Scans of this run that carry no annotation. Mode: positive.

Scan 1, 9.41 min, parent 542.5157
mz:87.042 | I:8
mz:89.058 | I:4
mz:95.089 | I:5
mz:110.106 | I:4
mz:236.990 | I:3
mz:240.271 | I:14
mz:241.276 | I:3
mz:245.271 | I:3
mz:251.011 | I:4
mz:251.783 | I:6
mz:252.268 | I:40
mz:253.263 | I:9
mz:270.282 | I:27
mz:271.288 | I:8
mz:272.258 | I:6
mz:273.257 | I:3
mz:321.317 | I:4
mz:411.068 | I:4
mz:429.219 | I:4
mz:495.466 | I:4
mz:497.282 | I:5
mz:506.498 | I:7
mz:517.286 | I:7
mz:524.508 | I:85
mz:525.511 | I:20
mz:540.326 | I:9
mz:540.528 | I:7
mz:542.510 | I:100

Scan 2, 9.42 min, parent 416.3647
mz:81.071 | I:1
mz:83.085 | I:1
mz:109.100 | I:1
mz:123.081 | I:2
mz:135.081 | I:1
mz:137.061 | I:1
mz:149.101 | I:1
mz:150.068 | I:11
mz:151.076 | I:63
mz:152.082 | I:10
mz:153.086 | I:1
mz:163.075 | I:1
mz:163.114 | I:1
mz:164.086 | I:2
mz:165.088 | I:1
mz:173.097 | I:1
mz:174.098 | I:1
mz:176.083 | I:2
mz:177.092 | I:9
mz:191.108 | I:16
mz:192.107 | I:1
mz:205.121 | I:5
mz:206.127 | I:2
mz:219.138 | I:2
mz:220.145 | I:1
mz:373.306 | I:1
mz:414.394 | I:1
mz:416.366 | I:100

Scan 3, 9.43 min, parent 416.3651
mz:83.086 | I:1
mz:122.073 | I:2
mz:123.080 | I:2
mz:135.084 | I:1
mz:137.060 | I:1
mz:150.067 | I:10
mz:151.076 | I:72
mz:152.080 | I:7
mz:161.096 | I:1
mz:163.081 | I:2
mz:164.083 | I:1
mz:165.091 | I:2
mz:173.098 | I:1
mz:176.083 | I:1
mz:177.092 | I:7
mz:178.095 | I:1
mz:191.107 | I:12
mz:192.113 | I:2
mz:205.122 | I:5
mz:233.154 | I:1
mz:413.384 | I:1
mz:414.382 | I:1
mz:416.366 | I:100

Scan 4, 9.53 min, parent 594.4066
mz:87.045 | I:9
mz:89.061 | I:5
mz:97.105 | I:7
mz:115.078 | I:17
mz:163.050 | I:5
mz:203.130 | I:6
mz:227.197 | I:5
mz:310.201 | I:5
mz:310.309 | I:32
mz:312.311 | I:8
mz:313.208 | I:6
mz:313.308 | I:6
mz:327.337 | I:7
mz:349.261 | I:7
mz:367.273 | I:5
mz:420.492 | I:6
mz:436.355 | I:6
mz:449.800 | I:5
mz:483.366 | I:6
mz:489.322 | I:5
mz:491.431 | I:5
mz:535.485 | I:6
mz:549.430 | I:5
mz:557.543 | I:6
mz:591.356 | I:10
mz:591.516 | I:8
mz:592.432 | I:10
mz:594.406 | I:100

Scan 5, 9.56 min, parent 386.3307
mz:84.041 | I:15
mz:95.084 | I:19
mz:97.052 | I:21
mz:121.104 | I:22
mz:122.102 | I:17
mz:123.088 | I:24
mz:149.137 | I:24
mz:188.142 | I:14
mz:202.127 | I:16
mz:204.136 | I:11
mz:216.182 | I:12
mz:231.162 | I:27
mz:258.187 | I:14
mz:338.334 | I:14
mz:341.187 | I:17
mz:355.272 | I:20
mz:356.311 | I:14
mz:370.151 | I:16
mz:370.311 | I:100
mz:370.347 | I:12
mz:371.315 | I:61
mz:372.318 | I:46

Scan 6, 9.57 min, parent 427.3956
mz:83.090 | I:20
mz:85.103 | I:14
mz:90.975 | I:20
mz:111.113 | I:15
mz:120.086 | I:13
mz:123.112 | I:23
mz:125.134 | I:18
mz:149.102 | I:20
mz:151.074 | I:15
mz:158.114 | I:19
mz:165.091 | I:100
mz:177.094 | I:46
mz:191.109 | I:36
mz:202.796 | I:15
mz:203.106 | I:17
mz:219.141 | I:19
mz:222.101 | I:13
mz:231.139 | I:18
mz:258.880 | I:19
mz:259.945 | I:14
mz:271.205 | I:13
mz:275.205 | I:16
mz:288.203 | I:13
mz:360.294 | I:14
mz:367.330 | I:13
mz:373.302 | I:13
mz:425.387 | I:69
mz:427.399 | I:90

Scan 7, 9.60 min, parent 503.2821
mz:135.077 | I:6
mz:171.143 | I:7
mz:184.137 | I:5
mz:227.210 | I:7
mz:239.249 | I:7
mz:250.264 | I:6
mz:264.276 | I:8
mz:292.195 | I:4
mz:311.959 | I:8
mz:333.106 | I:4
mz:335.082 | I:5
mz:389.270 | I:4
mz:399.250 | I:4
mz:445.230 | I:5
mz:457.022 | I:5
mz:457.302 | I:6
mz:457.373 | I:5
mz:458.275 | I:5
mz:459.299 | I:5
mz:460.295 | I:4
mz:486.384 | I:7
mz:487.471 | I:4
mz:500.349 | I:13
mz:500.398 | I:5
mz:501.337 | I:6
mz:501.370 | I:11
mz:501.489 | I:4
mz:503.282 | I:100

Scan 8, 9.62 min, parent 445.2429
mz:85.095 | I:7
mz:110.103 | I:5
mz:135.118 | I:4
mz:174.107 | I:4
mz:191.089 | I:3
mz:205.115 | I:4
mz:246.243 | I:5
mz:249.234 | I:4
mz:277.257 | I:8
mz:287.179 | I:4
mz:289.110 | I:5
mz:289.293 | I:6
mz:315.258 | I:4
mz:316.272 | I:4
mz:319.230 | I:3
mz:340.364 | I:3
mz:342.199 | I:4
mz:351.196 | I:4
mz:399.227 | I:12
mz:403.186 | I:5
mz:427.360 | I:5
mz:442.376 | I:3
mz:442.416 | I:6
mz:443.204 | I:6
mz:443.258 | I:5
mz:443.335 | I:38
mz:443.391 | I:8
mz:445.241 | I:100

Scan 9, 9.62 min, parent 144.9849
mz:121.967 | I:100
mz:123.956 | I:6
mz:131.958 | I:5
mz:144.982 | I:32

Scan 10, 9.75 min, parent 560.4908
mz:84.043 | I:13
mz:115.073 | I:19
mz:117.091 | I:17
mz:121.026 | I:11
mz:124.044 | I:13
mz:124.086 | I:36
mz:125.083 | I:13
mz:171.100 | I:12
mz:183.064 | I:26
mz:199.168 | I:20
mz:222.156 | I:18
mz:227.204 | I:100
mz:228.207 | I:30
mz:255.234 | I:61
mz:256.222 | I:16
mz:279.229 | I:12
mz:282.277 | I:11
mz:283.260 | I:21
mz:326.018 | I:25
mz:393.211 | I:18
mz:406.131 | I:16
mz:429.225 | I:13
mz:461.226 | I:14
mz:515.317 | I:26
mz:544.520 | I:28
mz:545.489 | I:24
mz:553.359 | I:15
mz:558.368 | I:28

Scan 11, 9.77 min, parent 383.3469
mz:80.949 | I:22
mz:87.043 | I:16
mz:95.088 | I:26
mz:155.990 | I:21
mz:185.111 | I:27
mz:186.113 | I:25
mz:187.122 | I:100
mz:188.124 | I:24
mz:189.124 | I:23
mz:212.134 | I:27
mz:217.151 | I:31
mz:227.156 | I:19
mz:232.200 | I:30
mz:288.113 | I:17
mz:338.340 | I:72
mz:340.204 | I:21
mz:343.075 | I:19
mz:368.386 | I:22
mz:381.186 | I:15
mz:381.319 | I:17

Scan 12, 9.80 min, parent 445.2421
mz:91.055 | I:4
mz:105.068 | I:6
mz:125.133 | I:5
mz:185.105 | I:3
mz:223.130 | I:5
mz:247.244 | I:4
mz:256.231 | I:5
mz:295.187 | I:5
mz:318.176 | I:6
mz:375.284 | I:5
mz:399.227 | I:6
mz:400.217 | I:4
mz:421.285 | I:3
mz:422.688 | I:4
mz:429.357 | I:4
mz:441.432 | I:7
mz:442.404 | I:4
mz:442.456 | I:4
mz:443.330 | I:13
mz:443.430 | I:7
mz:445.239 | I:100

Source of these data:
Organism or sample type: Homo sapiens
Mass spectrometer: maXis impact HD
Preparation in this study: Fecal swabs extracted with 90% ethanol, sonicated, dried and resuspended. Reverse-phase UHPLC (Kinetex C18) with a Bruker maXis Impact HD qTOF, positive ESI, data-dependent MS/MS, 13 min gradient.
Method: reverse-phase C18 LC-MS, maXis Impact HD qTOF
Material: stool (fecal swab)
Extract: 90% ethanol-water
Study: American Gut Phase 1 - Metabolomics
Repository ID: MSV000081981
